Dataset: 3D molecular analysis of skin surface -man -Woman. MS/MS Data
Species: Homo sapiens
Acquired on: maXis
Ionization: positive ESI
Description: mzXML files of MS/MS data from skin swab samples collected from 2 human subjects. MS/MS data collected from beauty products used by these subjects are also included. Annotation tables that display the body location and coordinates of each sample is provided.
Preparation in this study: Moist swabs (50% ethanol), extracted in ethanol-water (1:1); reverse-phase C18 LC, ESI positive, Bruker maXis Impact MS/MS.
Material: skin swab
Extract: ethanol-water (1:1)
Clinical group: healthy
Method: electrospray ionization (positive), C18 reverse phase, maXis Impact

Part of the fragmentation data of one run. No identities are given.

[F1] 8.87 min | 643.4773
105.0711; 7
135.0058; 5
227.1013; 6
235.1396; 4
245.1308; 4
314.0286; 5
381.3869; 4
396.3776; 5
423.7611; 7
439.8928; 5
443.3053; 4
444.2905; 5
478.3208; 5
539.4463; 4
554.3526; 5
572.1959; 4
579.3444; 4
586.8892; 7
587.0145; 4
621.3998; 4
634.7358; 5
638.6174; 5
639.4072; 4
641.3654; 5
641.4208; 4
641.4514; 4
641.5327; 10
643.4753; 100

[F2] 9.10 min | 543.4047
134.9984; 6
147.1183; 6
187.1015; 7
219.9424; 5
270.9738; 8
271.9783; 7
291.2076; 6
333.1638; 5
367.1761; 4
375.2162; 5
396.6540; 6
409.3378; 5
415.7444; 5
432.8745; 6
441.2076; 6
456.1292; 5
459.9525; 8
464.2919; 6
476.8932; 5
488.8884; 7
497.8439; 4
506.8134; 8
533.1083; 5
540.0923; 5
540.4067; 6
541.2908; 5
541.3696; 5
543.4041; 100

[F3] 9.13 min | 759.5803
135.0077; 54
171.9750; 44
247.0070; 66
270.9737; 54
312.9849; 46
332.0786; 52
361.2173; 48
375.1198; 43
472.9380; 46
473.2669; 44
474.3065; 42
485.0853; 49
498.2036; 50
498.9057; 42
501.3223; 46
568.3073; 60
594.5153; 44
607.0217; 100
624.3834; 63
626.4786; 62
691.5181; 47
691.8217; 44
695.4958; 43
756.1475; 59
756.5853; 62
756.8262; 72
757.0452; 46
757.5272; 47

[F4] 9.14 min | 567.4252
135.0010; 14
190.8911; 17
208.9800; 15
251.1180; 17
255.1581; 13
270.9985; 13
285.2720; 17
297.2125; 17
307.0186; 13
311.2734; 15
316.0101; 15
321.3033; 13
340.9687; 15
354.3410; 11
360.0391; 11
362.9540; 13
399.2314; 12
424.1258; 12
429.2931; 21
433.3600; 12
468.1732; 15
477.0985; 11
534.7144; 12
557.3741; 15
564.1083; 11
565.3521; 12
565.4117; 27
567.4251; 100

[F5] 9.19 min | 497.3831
226.9504; 5
270.3138; 3
318.9953; 2
325.8526; 3
335.3106; 3
359.0469; 3
393.3398; 2
445.2719; 2
448.2668; 2
451.3775; 4
452.3837; 3
458.9433; 3
460.6544; 2
463.2764; 3
464.2278; 3
465.7513; 2
482.9490; 3
488.9547; 3
491.3604; 3
492.3225; 4
494.3361; 3
494.5639; 4
494.9400; 2
495.3080; 2
495.3911; 2
495.4059; 3
495.5701; 8
497.3829; 100

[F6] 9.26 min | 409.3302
77.9301; 2
92.0197; 2
106.9458; 2
135.0020; 2
142.1192; 2
152.0863; 2
169.8755; 2
204.1944; 3
214.0679; 2
217.9374; 1
243.2117; 2
252.9722; 1
270.9797; 3
273.1186; 2
273.9678; 2
297.9090; 2
316.8203; 1
335.2925; 2
338.2653; 2
351.3835; 2
361.2820; 2
366.0067; 2
372.2465; 2
374.4229; 1
387.8181; 2
400.3290; 2
407.4199; 2
409.3293; 100

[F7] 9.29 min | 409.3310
93.8713; 6
135.0042; 14
135.0635; 2
157.1868; 4
216.9195; 4
228.9856; 3
232.0099; 3
243.9420; 3
253.0803; 5
270.9797; 8
271.9889; 4
273.9452; 2
283.2388; 2
321.9672; 2
338.3464; 5
344.9157; 3
346.1661; 4
348.2167; 2
360.0014; 4
364.8964; 3
371.1805; 4
399.4343; 2
405.0139; 2
407.3385; 5
407.3763; 4
409.3283; 100

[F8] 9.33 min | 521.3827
132.8773; 4
134.9962; 5
136.0062; 6
232.9624; 5
270.3159; 4
270.9792; 5
286.9480; 4
298.3144; 5
300.0630; 5
304.7141; 4
312.9746; 5
315.0121; 9
338.9574; 4
346.8138; 3
349.2121; 5
372.2273; 4
382.7400; 7
383.0555; 4
410.7203; 5
433.3263; 4
455.3267; 4
457.3375; 3
500.6501; 5
518.2664; 5
518.3660; 4
518.5660; 3
519.5856; 5
521.3793; 100

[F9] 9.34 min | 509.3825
163.1401; 8
182.0594; 13
197.2224; 13
236.2360; 8
236.7563; 11
286.3280; 11
298.3419; 12
305.1658; 11
314.9980; 10
368.3901; 9
393.3597; 8
398.9446; 9
410.9503; 8
427.1881; 8
438.3700; 9
441.0783; 7
447.3615; 8
469.3272; 9
490.0512; 9
491.4311; 9
493.3741; 8
506.3391; 9
506.3883; 9
507.3246; 11
507.3561; 22
507.3900; 10
507.7910; 12
509.3791; 100

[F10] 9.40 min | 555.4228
135.0036; 7
169.1996; 7
217.1044; 8
225.8826; 7
232.9630; 7
250.2456; 8
270.9815; 8
285.0641; 8
297.3330; 7
304.1524; 7
349.9907; 8
393.3568; 6
409.3272; 7
421.9079; 8
451.3619; 7
451.3915; 8
459.5076; 7
467.3904; 8
469.8115; 7
491.2472; 6
518.2542; 7
520.3130; 7
539.4424; 9
552.6350; 7
553.2621; 6
553.3229; 9
553.4400; 13
555.4261; 100

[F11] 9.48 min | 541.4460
130.9892; 5
135.0048; 10
200.9504; 5
226.9570; 6
268.9708; 6
269.9475; 6
270.9791; 19
271.9884; 5
300.1768; 5
333.3458; 5
338.9679; 5
383.1840; 5
406.9476; 8
438.4075; 5
443.2250; 5
449.8568; 5
468.5385; 5
474.9486; 7
495.1660; 6
497.0365; 5
507.0199; 6
512.3259; 6
538.4106; 5
538.5880; 9
539.0295; 5
539.3253; 6
539.4139; 8
541.4432; 100

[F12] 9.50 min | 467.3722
158.0161; 2
159.9583; 2
173.0313; 2
186.1286; 2
230.0286; 1
257.2413; 2
262.9476; 2
265.9578; 2
270.3011; 2
270.9753; 2
313.3060; 2
330.9705; 1
331.9850; 2
332.9938; 2
337.2014; 2
338.9505; 2
341.3729; 2
341.7113; 2
350.3923; 2
357.4269; 2
370.2990; 2
381.0332; 2
419.8292; 2
421.3515; 2
452.0718; 2
464.2542; 2
465.2023; 2
467.3705; 100

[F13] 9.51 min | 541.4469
131.0828; 7
135.0050; 19
200.9527; 8
226.9573; 10
265.2665; 8
270.3109; 7
270.9776; 21
271.9822; 10
298.3422; 14
329.0906; 8
332.0721; 8
338.9601; 11
339.2326; 8
348.2017; 8
362.9335; 7
406.9438; 15
458.9439; 9
471.3303; 7
472.9649; 7
474.9492; 8
477.1506; 8
508.2760; 9
512.3552; 9
538.5883; 10
538.8639; 9
539.3937; 7
539.5784; 14
541.4404; 100

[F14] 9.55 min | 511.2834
105.0730; 14
142.9394; 100
144.9422; 18
160.9464; 14
190.8964; 17
226.2382; 13
227.9596; 13
256.3004; 15
271.3129; 11
285.3323; 10
287.9603; 12
289.9257; 12
298.3352; 21
309.9964; 14
351.1040; 10
355.1466; 11
377.9355; 11
377.9819; 15
436.0566; 10
446.7222; 16
493.5512; 15
507.8002; 11
508.3157; 10
508.3430; 17
508.5719; 39
509.3710; 14
509.5904; 30
511.2816; 46

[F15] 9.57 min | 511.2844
82.8851; 22
129.0695; 23
142.9382; 100
144.9325; 18
249.0846; 16
253.8498; 17
296.1530; 5
298.3523; 30
307.9673; 20
308.8166; 16
309.9962; 19
313.1155; 8
320.2265; 14
361.1232; 16
369.3456; 18
380.8464; 13
425.7456; 15
437.1459; 13
469.3476; 22
494.9579; 18
496.0211; 9
508.3204; 39
508.5833; 47
508.6175; 26
509.2361; 13
509.3360; 15
509.5807; 56
511.2910; 67

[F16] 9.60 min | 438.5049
98.0387; 4
148.9635; 4
186.2180; 3
193.0055; 4
216.9279; 4
240.2784; 3
241.2789; 5
242.2810; 8
243.2882; 8
244.2867; 4
247.0159; 4
270.3110; 4
274.2445; 3
292.0880; 5
304.9677; 3
309.9821; 3
371.1629; 3
379.3525; 4
393.1938; 3
401.2493; 5
407.3194; 3
410.3775; 4
413.6859; 4
414.4675; 4
432.3284; 3
432.8748; 6
436.9669; 3
438.5042; 100

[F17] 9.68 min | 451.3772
124.9319; 3
182.7825; 2
187.0392; 3
217.0835; 4
229.2475; 3
233.7682; 4
314.3494; 4
315.0080; 4
315.0626; 3
315.9569; 4
329.2566; 3
339.8413; 4
350.9177; 2
353.2665; 2
356.0736; 3
365.3638; 3
381.2892; 4
382.1605; 3
382.2967; 3
384.1862; 2
393.3758; 3
418.4845; 4
428.4315; 3
441.3087; 2
449.2049; 4
449.2791; 2
449.3776; 3
451.3766; 100

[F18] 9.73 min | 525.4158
215.1059; 5
303.1566; 3
320.8539; 4
353.0946; 4
364.0490; 4
393.3207; 4
394.1420; 5
394.3238; 4
395.9378; 4
411.7378; 4
451.3570; 4
452.3849; 4
452.4569; 4
475.7128; 5
477.9725; 4
485.2441; 5
494.1220; 5
497.3921; 4
499.5915; 4
514.4909; 5
520.2805; 4
522.5793; 6
523.2092; 4
523.2944; 4
523.3881; 5
523.6058; 4
523.8888; 5
525.4133; 100

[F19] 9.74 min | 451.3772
129.9869; 8
135.0020; 11
199.2288; 11
271.9855; 9
315.0028; 10
333.2517; 9
353.1469; 6
360.8589; 4
362.3234; 2
363.4493; 4
381.1303; 8
381.3040; 11
383.9211; 7
385.1660; 8
387.3366; 9
396.3774; 6
409.2581; 6
430.8448; 6
446.9286; 3
449.1274; 6
449.1822; 8
449.2817; 8
449.3398; 3
451.3755; 100

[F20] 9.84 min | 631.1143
135.0088; 17
158.0235; 14
218.9168; 14
292.8369; 18
302.7165; 22
315.0129; 19
342.2777; 14
346.2397; 17
362.9362; 17
383.1918; 16
419.3681; 15
442.0821; 16
496.0122; 31
590.0359; 15
596.3417; 21
597.8589; 15
605.0724; 17
607.7188; 16
608.7495; 17
617.6642; 15
626.0361; 22
628.1391; 19
628.3831; 17
628.4901; 24
628.8918; 14
629.3488; 14
629.4662; 16
631.1109; 100

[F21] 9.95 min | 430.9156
84.9911; 31
158.9664; 31
190.9543; 40
226.9539; 100
242.0806; 22
265.2504; 9
270.9789; 18
289.9565; 17
294.9389; 20
295.9341; 22
298.0193; 16
298.2014; 23
309.2823; 26
311.2908; 43
312.3100; 26
329.1195; 24
360.0353; 25
362.9260; 98
366.9182; 19
374.8894; 12
387.2623; 26
428.3056; 27
428.3193; 10
428.3353; 24
428.4070; 23
429.1694; 12
429.3165; 86
429.3508; 49

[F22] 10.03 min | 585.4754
158.9733; 6
173.0759; 7
186.1260; 8
255.1550; 7
255.2377; 6
270.9805; 6
283.2489; 7
313.3132; 12
362.6570; 6
378.8991; 9
381.2860; 8
430.9318; 7
447.8886; 7
453.7775; 8
471.3220; 7
483.2955; 7
491.9527; 6
511.3138; 6
555.5904; 7
567.5737; 10
575.6382; 9
582.9571; 8
583.2070; 6
583.3208; 8
583.3719; 7
583.4579; 16
583.8800; 6
585.4694; 100

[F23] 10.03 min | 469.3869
76.9024; 4
160.0490; 2
174.8792; 3
237.1366; 6
238.0537; 4
282.1013; 3
306.9141; 3
326.1155; 2
354.3112; 6
408.0153; 4
437.2756; 4
457.7896; 5
461.2578; 3
464.8765; 2
466.5237; 5
466.8245; 5
467.3685; 1
467.4069; 9
469.3843; 100

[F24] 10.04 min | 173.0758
107.9712; 11
118.9724; 10
139.9476; 12
146.0995; 17
155.9244; 20
160.1019; 14
173.0777; 100

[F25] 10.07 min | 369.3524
91.0529; 14
106.0385; 16
120.0932; 14
133.1017; 15
135.1176; 17
145.1009; 13
147.1162; 23
149.1336; 15
161.1440; 12
175.1429; 14
191.1777; 12
203.1797; 28
217.1985; 16
219.2114; 12
233.2246; 19
243.2065; 17
247.2434; 13
248.2459; 13
257.2325; 12
272.0716; 14
273.2579; 14
279.0917; 11
287.2751; 13
288.2924; 13
312.2757; 12
329.2468; 12
367.1932; 16
369.3542; 100

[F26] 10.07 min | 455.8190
213.1497; 27
293.7753; 19
308.0245; 17
324.3291; 20
367.7960; 11
371.2504; 19
401.2151; 13
413.2790; 18
447.3591; 8
451.3879; 19
453.2841; 20
453.3985; 19
454.3105; 19
455.8228; 100

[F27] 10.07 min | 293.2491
100.8592; 21
140.1057; 29
142.1222; 11
158.9617; 53
160.1334; 100
162.0116; 9
162.1332; 18
213.1380; 11
226.9520; 18
273.2184; 17
291.1106; 7
291.1751; 14

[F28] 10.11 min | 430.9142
90.9729; 12
151.0356; 23
158.9591; 19
226.8765; 16
226.9534; 100
227.9569; 21
246.1352; 19
294.9347; 16
295.9788; 15
311.2778; 22
347.1555; 16
361.1956; 19
362.9348; 14
364.3644; 13
387.1607; 16
397.7458; 23
407.1957; 12
429.1655; 14
429.2314; 17
429.2603; 11
429.3274; 18

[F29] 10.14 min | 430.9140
78.0570; 14
100.8692; 9
106.0630; 4
158.9662; 37
166.8781; 17
212.2354; 9
226.8560; 8
226.9525; 100
227.0209; 11
227.9574; 10
239.1024; 12
252.8755; 10
295.8909; 10
311.2935; 13
371.2273; 11
372.2095; 8
389.1414; 16
397.7228; 7
428.2393; 16
428.2694; 9
428.3175; 13
428.3539; 10
429.1705; 12
429.2925; 14
429.3226; 12
429.3684; 8
